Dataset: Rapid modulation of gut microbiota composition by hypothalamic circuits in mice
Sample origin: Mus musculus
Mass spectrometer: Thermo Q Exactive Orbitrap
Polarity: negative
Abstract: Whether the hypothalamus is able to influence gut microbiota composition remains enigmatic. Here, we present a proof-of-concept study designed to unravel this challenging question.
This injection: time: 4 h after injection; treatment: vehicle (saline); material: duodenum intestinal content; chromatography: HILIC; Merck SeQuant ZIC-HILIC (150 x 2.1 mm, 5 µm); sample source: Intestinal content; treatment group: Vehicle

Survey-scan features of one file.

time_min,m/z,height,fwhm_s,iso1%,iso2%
10.97,134.048,4.9e5,359,-,-
10.97,191.996,4.8e5,10,-,-
10.97,90.985,6.5e4,35,-,-
10.97,255.233,4.9e4,35,-,-
11.02,401.130,5.3e5,10,-,-
11.02,153.068,5.1e4,35,-,-
11.02,109.042,4.9e4,32,-,-
11.07,130.052,6.1e5,22,-,-
11.07,729.232,4.1e5,13,-,-
11.07,471.075,3.0e5,10,-,-
11.07,477.147,3.0e5,10,-,-
11.07,86.000,2.2e5,38,-,-
11.07,483.257,1.4e5,13,-,-
11.07,229.156,1.3e5,41,-,-
11.07,96.781,1.1e5,19,-,-
11.07,138.021,8.4e4,32,-,-
11.07,220.963,7.3e4,38,-,-
11.07,137.037,6.2e4,32,-,-
11.13,126.937,8.8e5,16,-,-
11.13,274.140,8.7e5,13,-,-
11.13,215.033,7.0e5,13,-,-
11.13,128.934,6.8e5,13,-,-
11.13,345.178,6.4e5,13,-,-
11.13,140.987,5.9e5,16,-,-
11.13,160.063,5.6e5,13,-,-
11.13,331.162,5.4e5,13,-,-
11.13,75.009,4.3e5,127,-,-
11.13,173.010,4.1e5,13,-,-
11.13,147.031,4.0e5,35,-,-
11.13,187.943,3.9e5,13,-,-
11.13,175.026,3.8e5,13,-,-
11.13,238.979,3.2e5,13,-,-
11.13,191.020,2.8e5,19,-,-
11.13,232.931,2.6e5,13,-,-
11.13,155.000,2.6e5,13,-,-
11.13,205.036,2.2e5,41,-,-
11.13,112.042,2.0e5,16,-,-
11.13,191.057,1.8e5,10,-,-
11.13,98.950,1.7e5,19,-,-
11.13,514.283,1.5e5,19,-,-
11.13,229.937,1.5e5,13,-,-
11.13,172.959,1.4e5,10,-,-
11.13,262.057,1.3e5,22,-,-
11.13,83.026,1.3e5,16,-,-
11.13,203.937,1.2e5,13,-,-
11.13,217.120,1.2e5,19,-,-
11.13,169.052,1.2e5,19,-,-
11.13,66.010,1.1e5,32,-,-
11.13,431.141,1.1e5,16,-,-
11.13,130.931,1.0e5,13,-,-
11.13,236.078,8.0e4,22,-,-
11.13,299.259,7.6e4,22,-,-
11.13,103.005,7.0e4,25,-,-
11.13,101.027,6.2e4,19,-,-
11.13,159.067,5.4e4,22,-,-
11.13,389.246,5.3e4,22,-,-
11.18,217.030,2.0e5,13,-,-
11.18,260.125,2.0e5,16,-,-
11.18,259.093,1.9e5,42,-,-
11.18,215.140,1.3e5,19,-,-
11.18,416.215,8.7e4,22,-,-
11.18,72.993,7.8e4,25,-,-
11.18,163.062,7.4e4,86,-,-
11.18,137.026,6.8e4,35,-,-
11.18,178.978,5.4e4,19,-,-
11.18,196.062,5.3e4,16,-,-
11.23,124.042,4.3e5,96,-,-
11.23,208.083,4.1e5,41,-,-
11.23,214.024,2.4e5,13,-,-
11.23,206.067,1.7e5,80,-,-
11.23,144.068,1.5e5,35,-,-
11.23,178.052,5.0e4,22,-,-
11.23,271.227,3.4e4,22,-,-
11.29,198.050,8.9e5,16,-,-
11.29,221.067,7.2e5,13,-,-
11.29,166.040,4.9e5,13,-,-
11.29,474.183,2.9e5,9,-,-
11.29,683.227,2.4e5,9,-,-
11.29,171.079,2.3e5,224,-,-
11.29,194.039,1.2e5,67,-,-
11.29,263.077,1.2e5,16,-,-
11.29,343.114,1.0e5,19,-,-
11.29,190.073,6.3e4,35,-,-
11.34,112.053,8.6e5,16,-,-
11.34,267.072,4.8e5,16,-,-
11.34,173.094,3.9e5,13,-,-
11.34,201.125,2.0e5,70,-,-
11.34,116.037,1.7e5,16,-,-
11.34,102.021,8.3e4,70,-,-
11.34,140.037,7.6e4,160,-,-
11.34,172.063,7.3e4,13,-,-
11.34,94.012,4.3e4,16,-,-
11.39,203.104,6.6e5,16,-,-
11.39,132.869,2.8e5,10,-,-
11.39,187.109,2.7e5,32,-,-
11.39,245.984,2.6e5,13,-,-
11.39,134.866,1.6e5,25,-,-
11.39,136.864,6.6e4,22,-,-
11.39,96.010,6.1e4,13,-,-
11.45,178.974,7.2e5,16,-,-
11.45,453.286,6.5e4,89,-,-
11.50,113.018,3.7e5,22,-,-
11.50,246.960,2.3e5,13,-,-
11.50,186.039,2.1e5,16,-,-
11.50,311.223,8.2e4,25,-,-
11.50,181.038,6.1e4,35,-,-
11.50,197.964,5.9e4,58,-,-
11.55,238.932,5.5e5,16,-,-
11.55,104.955,4.0e5,22,-,-
11.55,306.919,3.3e5,16,-,-
11.55,170.945,2.9e5,19,-,-
11.55,84.991,1.4e5,26,-,-
11.55,793.865,1.3e5,16,-,-
11.55,213.089,9.3e4,67,-,-
11.55,172.942,8.5e4,22,-,-
11.55,156.029,5.7e4,22,-,-
11.60,157.013,5.7e5,26,-,-
11.60,127.003,3.2e5,26,-,-
11.60,113.020,3.2e5,10,-,-
11.60,112.955,3.0e5,23,-,-
11.60,180.909,6.3e4,16,-,-
11.66,346.056,7.0e5,39,-,-
11.66,414.043,4.1e5,19,-,-
11.66,112.955,3.6e5,19,-,-
11.66,112.979,2.0e5,22,-,-
11.66,250.976,7.8e4,26,-,-
11.71,659.065,8.1e5,16,-,-
11.71,221.067,5.7e5,16,-,-
11.71,409.097,3.1e5,16,-,-
11.71,293.049,1.9e5,19,-,-
11.71,304.034,1.7e5,13,-,-
11.71,263.077,1.4e5,19,-,-
11.77,90.981,3.5e5,45,-,-
11.77,153.068,7.6e4,45,-,-
11.77,309.083,7.2e4,39,-,-
11.82,112.984,9.3e5,13,-,-
11.82,484.999,7.8e5,10,-,-
11.82,127.053,4.5e5,13,-,-
11.82,391.016,3.5e5,10,-,-
11.82,125.037,7.1e4,48,-,-
11.82,467.301,4.3e4,32,-,-
11.87,230.040,6.3e4,19,-,-
11.93,129.977,4.5e5,16,-,-
11.98,269.087,2.8e5,10,-,-
11.98,267.021,2.6e5,10,-,-
11.98,307.997,1.6e5,13,-,-
11.98,257.076,1.3e5,13,-,-
11.98,182.997,1.3e5,80,-,-
11.98,150.999,8.8e4,221,-,-
11.98,168.068,8.2e4,58,-,-
11.98,227.067,5.6e4,38,-,-
11.98,376.279,5.5e4,100,-,-
11.98,144.047,5.3e4,42,-,-
11.98,289.068,4.9e4,84,-,-
11.98,170.054,3.4e4,22,-,-
12.03,113.037,7.8e5,13,-,-
12.03,226.040,6.2e5,13,-,-
12.03,105.040,4.5e5,10,-,-
12.03,74.025,4.4e5,22,-,-
12.03,68.996,3.5e5,22,-,-
12.03,240.011,2.6e5,13,-,-
12.03,114.021,2.5e5,13,-,-
12.03,124.009,1.5e5,35,-,-
12.03,182.981,1.1e5,90,-,-
12.03,397.260,8.5e4,87,-,-
12.03,126.021,8.4e4,61,-,-
12.03,96.010,6.8e4,87,-,-
12.03,331.162,6.4e4,16,-,-
12.03,88.005,6.1e4,42,-,-
12.03,72.009,5.7e4,22,-,-
12.03,308.099,5.6e4,32,-,-
12.03,210.070,4.9e4,45,-,-
12.03,160.045,3.8e4,29,-,-
12.03,77.029,3.7e4,16,-,-
12.09,137.042,8.8e5,13,-,-
12.09,135.031,6.7e5,32,-,-
12.09,149.046,5.3e5,35,-,-
12.09,238.994,4.3e5,13,-,-
12.09,201.089,3.4e5,13,-,-
12.09,217.083,3.4e5,13,-,-
12.09,71.014,3.2e5,22,-,-
12.09,172.063,1.4e5,13,-,-
12.09,155.000,1.1e5,26,-,-
12.09,306.981,1.0e5,19,-,-
12.09,191.057,1.0e5,19,-,-
12.09,100.041,7.7e4,61,-,-
12.09,237.062,6.3e4,42,-,-
12.09,163.062,5.3e4,26,-,-
12.09,280.236,5.1e4,90,-,-
12.09,130.959,4.1e4,22,-,-
12.09,62.985,3.1e4,26,-,-
12.14,200.018,2.2e5,13,-,-
12.14,246.110,2.1e5,13,-,-
12.14,251.077,1.2e5,42,-,-
12.14,222.000,1.2e5,13,-,-
12.14,135.972,8.4e4,87,-,-
12.14,304.236,6.0e4,35,-,-
12.14,311.223,5.8e4,93,-,-
12.14,184.062,4.1e4,39,-,-
12.14,432.210,4.0e4,22,-,-
12.14,240.081,3.8e4,42,-,-
12.14,202.073,3.4e4,16,-,-
12.19,125.026,3.8e5,51,-,-
12.19,242.115,2.3e5,13,-,-
12.19,404.105,1.5e5,13,-,-
12.19,158.047,8.5e4,48,-,-
12.19,187.098,7.2e4,51,-,-
12.19,347.157,6.5e4,26,-,-
12.19,119.055,6.3e4,38,-,-
12.19,127.041,6.3e4,42,-,-
12.19,156.068,6.1e4,97,-,-
12.25,539.137,3.1e5,29,21,-
12.25,514.283,6.2e4,80,-,-
12.25,185.013,4.6e4,55,-,-
12.25,69.009,2.8e4,38,-,-
12.30,359.169,8.0e5,13,-,-
12.30,216.099,4.1e5,13,-,-
12.30,128.961,3.1e5,97,-,-
12.30,71.014,2.7e5,29,-,-
12.30,229.012,1.7e5,16,-,-
12.30,142.983,1.4e5,26,-,-
12.30,82.955,6.2e4,51,-,-
12.30,134.001,4.9e4,157,-,-
12.30,258.915,3.2e4,16,-,-
12.30,245.078,3.2e4,19,-,-
12.35,242.052,7.1e5,16,-,-
12.35,215.033,4.5e5,16,-,-
12.35,202.084,4.2e5,16,-,-
12.35,317.147,2.2e5,19,-,-
12.35,247.093,2.0e5,13,-,-
12.35,313.238,1.2e5,148,-,-
12.35,347.040,1.0e5,10,-,-
12.35,295.228,8.4e4,128,-,-
12.35,94.973,5.2e4,64,-,-
12.35,84.952,4.2e4,19,-,-
12.35,129.032,3.6e4,35,-,-
12.35,166.015,2.7e4,26,-,-
12.41,218.964,2.0e5,45,-,-
12.41,172.959,1.4e5,42,-,-
12.41,217.030,1.2e5,13,-,-
12.41,208.935,7.3e4,32,-,-
12.41,191.020,6.2e4,84,-,-
12.41,685.144,5.5e4,26,-,-
12.41,299.259,4.9e4,61,-,-
12.41,183.005,3.9e4,22,-,-
12.41,138.032,3.8e4,19,-,-
12.46,235.954,2.0e5,26,-,-
12.46,157.977,5.5e4,32,-,-
12.46,93.010,4.9e4,26,-,-
12.46,154.052,4.3e4,71,-,-
12.46,168.982,4.3e4,39,-,-
12.46,185.057,3.6e4,26,-,-
12.51,91.028,3.7e5,64,-,-
12.51,320.146,1.8e5,13,-,-
12.51,404.179,1.3e5,26,-,-
12.51,188.982,9.7e4,19,-,-
12.51,141.032,4.7e4,29,-,-
12.51,220.962,4.0e4,29,-,-
12.51,327.094,2.6e4,61,-,-
12.57,566.158,7.6e5,16,-,-
12.57,503.161,2.7e5,13,-,-
12.57,300.049,2.1e5,19,-,-
12.57,327.254,4.1e4,29,-,-
12.57,453.305,3.5e4,45,-,-
12.62,237.084,5.2e5,13,-,-
12.62,140.987,4.3e5,93,-,-
12.62,91.028,3.6e5,32,-,-
12.62,401.291,3.1e5,106,27,-
12.62,90.980,2.6e5,26,-,-
12.62,203.937,7.5e4,68,-,-
12.62,286.060,7.0e4,23,-,-
12.62,225.068,4.8e4,19,-,-
12.62,174.042,3.5e4,42,-,-
12.68,423.275,1.3e5,119,-,-
12.68,304.115,5.1e4,13,-,-
12.68,250.093,5.0e4,64,-,-
12.68,496.324,4.6e4,16,-,-
12.68,153.032,4.2e4,29,-,-
12.73,282.036,7.2e5,13,-,-
12.73,134.019,5.3e5,87,-,-
12.73,246.110,3.4e5,19,-,-
12.73,78.958,2.1e5,10,-,-
12.73,140.013,1.7e5,16,-,-
12.73,286.106,1.4e5,10,-,-
12.73,135.020,1.2e5,55,-,-
12.73,91.018,9.1e4,48,-,-
12.73,133.020,7.8e4,36,-,-
12.73,297.244,7.3e4,119,-,-
12.73,133.010,7.3e4,26,-,-
12.73,281.248,6.9e4,122,-,-
12.73,249.942,4.9e4,55,-,-
12.73,310.932,4.3e4,48,-,-
12.73,197.056,3.7e4,48,-,-
12.78,718.220,3.4e5,16,-,-
12.78,90.996,1.3e5,29,-,-
12.78,84.010,5.3e4,84,-,-
12.78,213.125,3.9e4,55,-,-
12.78,229.012,3.6e4,42,-,-
12.78,82.947,3.5e4,68,-,-
12.84,242.052,3.2e5,23,-,-
12.84,232.094,2.2e5,13,-,-
12.84,312.109,8.9e4,13,-,-
12.84,190.073,3.6e4,74,-,-
12.84,136.035,3.6e4,61,-,-
12.89,503.161,2.9e5,13,30,-
12.89,617.157,2.8e5,16,-,-
12.89,539.137,2.7e5,13,-,-
12.89,61.021,1.6e5,13,-,-
12.89,232.932,1.5e5,55,-,-
12.89,541.135,8.8e4,52,-,-
12.89,370.174,5.9e4,29,-,-
12.89,129.032,3.8e4,61,-,-
12.89,138.057,3.4e4,26,-,-
12.95,175.073,8.0e5,13,-,-
12.95,273.038,6.1e5,10,-,-
12.95,91.991,1.5e5,16,-,-
12.95,333.142,5.4e4,23,-,-
12.95,160.045,3.9e4,45,-,-
12.95,237.062,3.4e4,26,-,-
12.95,243.061,2.6e4,19,-,-
13.00,216.099,7.8e5,13,-,-
13.00,90.981,4.0e5,67,-,-
13.00,387.115,3.1e5,13,-,-
13.00,115.005,2.9e5,154,-,-
13.00,169.052,1.1e5,93,-,-
13.00,165.076,5.6e4,68,-,-
13.00,189.932,5.2e4,32,-,-
13.00,145.015,5.1e4,116,-,-
13.00,233.930,4.6e4,52,-,-
13.05,96.970,7.2e5,32,-,-
13.05,131.047,4.9e5,13,-,-
13.05,276.120,2.5e5,16,-,-
13.05,197.023,2.5e5,29,-,-
13.05,260.044,2.1e5,10,-,-
13.05,248.922,2.0e5,32,-,-
13.05,259.022,1.6e5,26,-,-
13.05,196.055,1.4e5,68,-,-
13.05,199.020,1.2e5,26,-,-
13.05,254.015,9.7e4,68,-,-
13.05,163.041,9.6e4,52,-,-
13.05,116.930,7.5e4,32,-,-
13.05,371.267,7.4e4,45,-,-
13.05,232.945,6.9e4,19,-,-
13.05,339.116,6.9e4,29,-,-
13.05,226.997,6.1e4,29,-,-
13.05,88.005,6.0e4,58,-,-
13.05,84.991,5.6e4,32,-,-
13.05,63.993,5.4e4,22,-,-
13.05,194.083,4.3e4,87,-,-
13.05,178.052,3.6e4,29,-,-
13.11,142.052,2.2e5,48,-,-
13.11,233.078,1.6e5,23,-,-
13.11,229.005,1.3e5,71,-,-
13.11,144.031,1.0e5,96,-,-
13.11,126.032,9.7e4,128,-,-
13.11,229.006,8.7e4,48,-,-
13.11,217.992,6.8e4,39,-,-
13.11,181.948,6.7e4,19,-,-
13.11,172.099,6.2e4,52,-,-
13.11,159.973,6.2e4,19,-,-
13.11,295.089,5.4e4,16,-,-
13.11,220.963,5.3e4,10,-,-
13.11,110.026,4.5e4,45,-,-
13.11,227.141,4.5e4,58,-,-
13.11,153.032,3.4e4,19,-,-
13.16,132.869,3.8e5,39,-,-
13.16,86.000,3.1e5,93,-,-
13.16,175.026,2.8e5,26,-,-
13.16,164.958,2.2e5,26,-,-
13.16,134.866,2.1e5,29,-,-
13.16,142.976,2.0e5,29,-,-
13.16,91.012,1.7e5,35,-,-
13.16,182.998,1.4e5,106,-,-
13.16,136.864,1.0e5,26,-,-
13.16,157.013,9.6e4,16,-,-
13.16,139.005,5.9e4,71,-,-
13.16,194.104,4.9e4,90,-,-
13.16,236.005,4.4e4,26,-,-
13.16,183.005,4.1e4,48,-,-
13.16,69.009,4.0e4,29,-,-
13.16,192.067,3.7e4,74,-,-
13.16,138.032,3.5e4,29,-,-
13.16,156.006,3.4e4,42,-,-
13.21,246.109,5.7e5,13,-,-
13.21,68.996,4.2e5,32,-,-
13.21,202.084,2.9e5,16,-,-
13.21,91.027,2.8e5,13,-,-
13.21,160.843,2.6e5,16,-,-
13.21,129.977,2.3e5,23,-,-
13.21,235.954,1.6e5,19,-,-
13.21,162.840,1.6e5,19,-,-
13.21,187.943,1.5e5,61,-,-
13.21,208.935,9.7e4,19,-,-
13.21,187.862,9.4e4,19,-,-
13.21,229.937,8.9e4,58,-,-
13.21,102.958,7.7e4,16,-,-
13.21,248.960,7.7e4,16,-,-
13.21,119.948,7.3e4,16,-,-
13.21,144.993,6.3e4,80,-,-
13.21,137.106,6.0e4,45,-,-
